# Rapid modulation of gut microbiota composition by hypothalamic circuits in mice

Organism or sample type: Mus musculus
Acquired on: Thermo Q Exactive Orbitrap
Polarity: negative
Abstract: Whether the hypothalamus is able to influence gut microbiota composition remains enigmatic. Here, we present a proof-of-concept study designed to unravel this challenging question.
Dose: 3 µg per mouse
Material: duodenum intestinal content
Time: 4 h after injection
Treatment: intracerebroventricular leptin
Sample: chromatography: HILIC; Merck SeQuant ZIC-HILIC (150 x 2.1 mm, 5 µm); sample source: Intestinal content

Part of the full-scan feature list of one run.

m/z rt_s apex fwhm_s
192.0676 1803 3.4e4 133
150.0319 1803 3.1e4 71
169.0153 1803 2.9e4 81
187.1094 1803 2.3e4 32
273.0754 1803 2.0e4 32
166.8617 1806 4.0e4 171
219.0148 1806 2.7e4 45
92.0351 1806 2.7e4 42
177.0422 1806 2.1e4 39
154.8819 1810 5.0e4 107
136.0357 1810 2.9e4 58
124.0085 1810 2.3e4 52
66.0097 1813 3.7e5 160
182.9969 1813 2.9e5 97
90.9805 1813 1.3e5 23
112.9827 1813 6.8e4 94
157.0518 1813 3.6e4 16
255.0096 1813 3.5e4 258
122.9771 1813 3.2e4 133
210.8433 1813 2.8e4 78
168.0314 1813 2.6e4 74
165.0568 1813 2.1e4 23
120.0215 1816 3.4e4 126
289.0675 1816 3.0e4 104
146.9479 1816 2.4e4 26
295.2280 1816 2.3e4 29
151.0411 1816 1.9e4 36
180.9245 1819 2.7e4 55
183.0110 1819 2.4e4 52
148.0295 1819 1.9e4 36
132.9842 1819 1.7e4 32
140.0112 1823 6.4e4 45
137.0004 1823 5.8e4 39
141.0319 1823 4.2e4 39
247.9888 1823 3.1e4 93
128.9955 1823 2.8e4 61
185.0231 1823 2.6e4 42
320.8416 1823 2.3e4 26
222.9029 1823 2.2e4 16
195.9771 1823 1.9e4 29
162.9137 1823 1.7e4 36
339.9273 1823 1.7e4 29
66.0097 1826 4.8e5 32
140.9874 1826 8.9e4 110
173.0473 1826 4.2e4 129
325.2387 1826 4.0e4 129
191.1085 1826 3.5e4 29
332.9161 1826 3.2e4 116
159.9731 1826 3.0e4 19
167.0473 1826 2.9e4 26
189.0781 1826 2.9e4 26
211.0363 1826 2.6e4 58
90.0103 1826 2.6e4 45
199.0194 1826 2.2e4 23
322.8389 1826 1.9e4 36
154.9198 1829 2.6e4 81
120.9292 1829 2.4e4 32
138.0321 1832 9.6e4 109
135.0211 1832 4.8e4 19
200.9320 1832 3.2e4 91
205.8402 1832 2.8e4 26
157.8731 1832 2.1e4 36
147.9714 1832 1.7e4 26
228.9791 1836 8.1e4 36
229.0130 1836 6.6e4 190
125.0257 1836 2.7e4 84
222.8962 1836 2.2e4 36
193.0875 1836 2.1e4 19
172.9583 1836 1.6e4 32
92.9287 1839 7.8e5 212
84.9912 1839 9.1e4 145
140.0113 1839 7.7e4 52
112.9912 1839 6.8e4 52
251.8384 1839 3.4e4 71
204.9740 1839 3.2e4 42
127.0050 1839 2.5e4 39
148.0164 1839 2.3e4 32
126.8822 1839 2.1e4 26
182.9980 1842 3.6e5 91
84.0096 1842 1.4e5 110
137.0004 1842 6.4e4 32
61.9861 1842 5.8e4 61
183.0538 1842 5.2e4 36
150.0018 1842 3.7e4 16
353.2006 1842 3.6e4 52
154.9293 1842 2.3e4 100
62.0014 1842 1.9e4 39
215.0331 1845 3.6e4 180
112.8973 1845 3.2e4 146
146.9840 1845 3.2e4 104
132.8691 1849 6.7e5 32
83.0255 1849 4.4e5 135
228.9851 1849 2.0e5 65
228.9015 1849 4.6e4 203
90.9881 1849 2.7e4 29
142.9829 1849 2.3e4 26
766.5431 1849 1.6e4 16
69.9991 1849 1.5e4 39
93.0092 1852 6.7e5 13
232.0020 1852 2.2e4 19
218.8762 1852 1.6e4 32
229.0164 1855 3.1e4 55
132.0679 1855 2.5e4 36
121.9526 1855 2.3e4 52
185.8963 1855 2.2e4 36
123.0213 1858 4.1e4 68
90.9855 1861 3.0e4 26
133.9930 1861 2.3e4 52
255.0876 1861 1.6e4 23
183.0006 1865 1.4e5 87
113.0005 1865 1.0e5 306
144.0314 1865 3.1e4 75
186.0426 1865 3.0e4 71
337.2053 1865 1.9e4 26
155.0110 1868 3.7e4 71
86.9973 1868 2.3e4 32
162.9136 1868 1.9e4 16
112.9914 1871 8.4e4 32
203.0360 1871 3.2e4 91
247.9886 1871 2.7e4 78
213.9380 1871 2.6e4 58
182.9593 1871 2.5e4 68
74.9403 1871 2.3e4 94
132.8691 1874 7.3e5 23
91.0280 1874 1.4e5 19
174.0419 1874 3.7e4 178
151.0412 1874 1.7e4 20
293.1775 1878 4.2e4 159
91.0222 1878 2.5e4 65
136.0357 1878 2.2e4 16
91.0014 1881 7.4e5 29
183.0564 1881 6.4e4 42
137.0003 1881 5.7e4 36
149.9893 1881 4.7e4 181
236.0053 1881 3.3e4 100
157.8731 1881 2.8e4 52
144.0466 1881 2.0e4 29
150.0319 1884 3.3e4 71
109.0169 1884 2.8e4 55
187.0622 1884 2.7e4 42
94.0121 1887 2.5e4 58
148.0529 1887 1.9e4 52
127.0050 1891 2.8e4 71
182.9699 1891 2.5e4 29
179.0217 1891 2.5e4 55
184.9852 1891 2.3e4 49
146.9731 1894 5.3e4 62
165.8379 1894 2.3e4 33
150.0020 1897 4.0e4 42
68.0142 1897 3.1e4 78
219.0148 1897 3.1e4 100
110.0373 1897 2.9e4 39
113.0257 1897 2.3e4 29
90.0103 1897 2.3e4 75
212.9799 1900 2.8e4 36
182.9655 1900 2.7e4 32
204.0421 1900 2.6e4 46
201.9978 1900 2.6e4 75
98.9076 1900 2.3e4 26
82.9724 1904 4.9e5 75
229.9376 1904 3.5e4 68
127.0526 1904 2.6e4 84
98.0257 1904 2.1e4 49
92.9287 1907 6.5e5 23
183.0052 1907 1.4e5 113
172.8691 1907 2.5e4 55
189.0418 1907 2.5e4 23
195.9768 1907 2.5e4 29
191.1083 1907 2.4e4 68
132.0679 1907 2.4e4 42
155.9951 1907 1.7e4 19
83.0255 1910 4.6e5 29
112.9920 1910 6.6e4 19
291.8988 1910 3.6e4 42
172.0987 1910 3.3e4 55
353.2004 1910 3.1e4 84
205.0370 1910 3.0e4 71
94.9726 1910 2.8e4 88
168.0314 1910 2.5e4 52
137.9679 1910 2.2e4 32
140.0365 1914 8.7e4 258
137.0004 1914 7.1e4 45
307.8731 1914 2.6e4 29
90.9867 1914 2.5e4 42
182.9828 1917 4.6e5 81
91.0223 1917 2.9e4 32
304.2362 1917 2.6e4 52
201.8025 1920 3.1e4 26
94.0166 1920 2.9e4 36
74.9404 1920 2.6e4 52
183.0157 1920 2.5e4 29
125.0257 1920 2.5e4 39
356.9411 1920 2.5e4 19
113.0192 1920 2.1e4 16
66.0097 1923 4.4e5 26
183.0052 1923 1.6e5 29
112.9826 1923 6.4e4 58
228.9743 1923 5.0e4 35
202.9297 1923 2.8e4 75
152.0111 1923 2.4e4 23
144.0466 1923 2.2e4 23
91.0016 1926 6.1e5 55
228.9793 1926 7.2e4 29
194.9896 1926 3.5e4 210
177.0424 1926 3.4e4 100
160.0629 1926 2.8e4 32
208.9859 1926 2.6e4 39
132.0216 1926 2.3e4 23
146.0219 1926 2.2e4 29
92.0105 1930 3.8e4 52
229.0171 1930 3.6e4 39
161.9145 1930 1.9e4 45
142.0157 1930 1.9e4 45
228.9852 1933 2.4e5 29
91.0273 1933 1.8e5 26
138.0320 1933 1.0e5 61
164.0729 1933 2.6e4 48
110.0372 1933 2.4e4 36
185.0229 1933 2.4e4 29
325.2389 1933 1.9e4 19
91.0150 1936 6.5e4 16
213.9114 1936 3.2e4 52
183.0206 1936 3.0e4 29
280.8541 1936 2.8e4 52
162.0570 1936 2.7e4 58
83.0255 1939 4.2e5 16
112.0417 1939 3.0e4 117
216.8770 1939 2.5e4 65
109.9352 1939 2.1e4 23
133.9930 1942 2.7e4 42
279.9604 1942 2.5e4 58
337.2051 1942 2.2e4 19
112.9827 1946 5.6e4 19
183.0576 1946 5.4e4 68
133.9966 1946 3.3e4 32
115.0413 1946 2.2e4 81
139.9306 1946 2.0e4 19
186.0426 1949 3.7e4 55
215.0331 1949 3.6e4 39
119.0264 1949 2.5e4 19
154.9293 1949 1.6e4 29
63.9925 1955 1.0e5 94
327.2331 1955 2.6e4 71
83.0255 1959 4.6e5 19
400.2790 1959 2.3e4 19
91.0222 1959 2.1e4 36
90.9805 1962 1.5e5 26
193.9793 1962 3.3e4 26
297.9846 1962 2.9e4 26
205.8401 1962 2.2e4 42
191.1082 1962 1.8e4 19
137.0004 1965 6.2e4 35
